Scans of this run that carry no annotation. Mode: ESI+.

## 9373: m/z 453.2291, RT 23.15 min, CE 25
102.1283=100%, 316.8713=4%, 329.2775=3%

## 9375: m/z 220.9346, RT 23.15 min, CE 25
80.2001=8%, 82.0122=8%, 90.9773=100%,
97.4799=12%, 97.4852=9%, 119.4328=9%,
146.9882=10%, 154.6697=9%

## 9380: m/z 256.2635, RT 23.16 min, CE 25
84.9580=6%, 139.8894=7%, 145.1170=7%,
232.9259=14%, 237.9230=7%, 256.2629=100%

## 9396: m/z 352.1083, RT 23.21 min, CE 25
97.4789=3%, 97.4847=4%, 102.1283=100%

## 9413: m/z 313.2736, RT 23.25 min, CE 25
81.0705=71%, 183.0479=54%, 186.9116=100%,
269.9306=62%, 313.2722=64%

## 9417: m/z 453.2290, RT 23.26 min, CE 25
102.1283=100%, 316.8680=3%

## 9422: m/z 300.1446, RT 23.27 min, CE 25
75.2684=5%, 78.2646=6%, 78.7706=5%,
97.4801=9%, 97.4852=6%, 146.0954=6%,
149.0067=5%, 177.7678=5%, 289.6427=6%,
300.1448=100%

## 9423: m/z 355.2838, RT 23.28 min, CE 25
97.4824=47%, 123.1166=23%, 132.4786=23%,
179.1462=23%, 277.3953=26%, 333.6135=22%,
355.2821=100%

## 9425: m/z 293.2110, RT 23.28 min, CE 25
97.0203=59%, 113.9010=66%, 198.8457=73%,
275.2026=92%, 293.2104=100%

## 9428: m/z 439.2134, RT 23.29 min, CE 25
88.1129=35%, 102.1282=100%, 131.4748=6%,
233.3980=7%, 246.3870=6%, 290.4057=7%

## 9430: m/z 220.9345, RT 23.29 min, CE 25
79.3449=5%, 90.9773=100%, 95.2802=5%,
97.4821=10%, 101.5483=5%, 101.9065=5%,
118.0476=5%, 177.3774=4%

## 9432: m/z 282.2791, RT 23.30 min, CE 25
97.4801=26%, 100.3892=19%, 107.5842=21%,
282.2784=100%

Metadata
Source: Homo sapiens
Acquired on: Thermo Q Exactive Orbitrap
Sample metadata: a blank or control run
Extract: methanol-chloroform lipid extraction
Genotype: control shRNA (shNC)
Method: positive ion mode
Strain: RCC4
Material: renal cancer cells
Medium: DMEM with 10% fetal bovine serum
Study: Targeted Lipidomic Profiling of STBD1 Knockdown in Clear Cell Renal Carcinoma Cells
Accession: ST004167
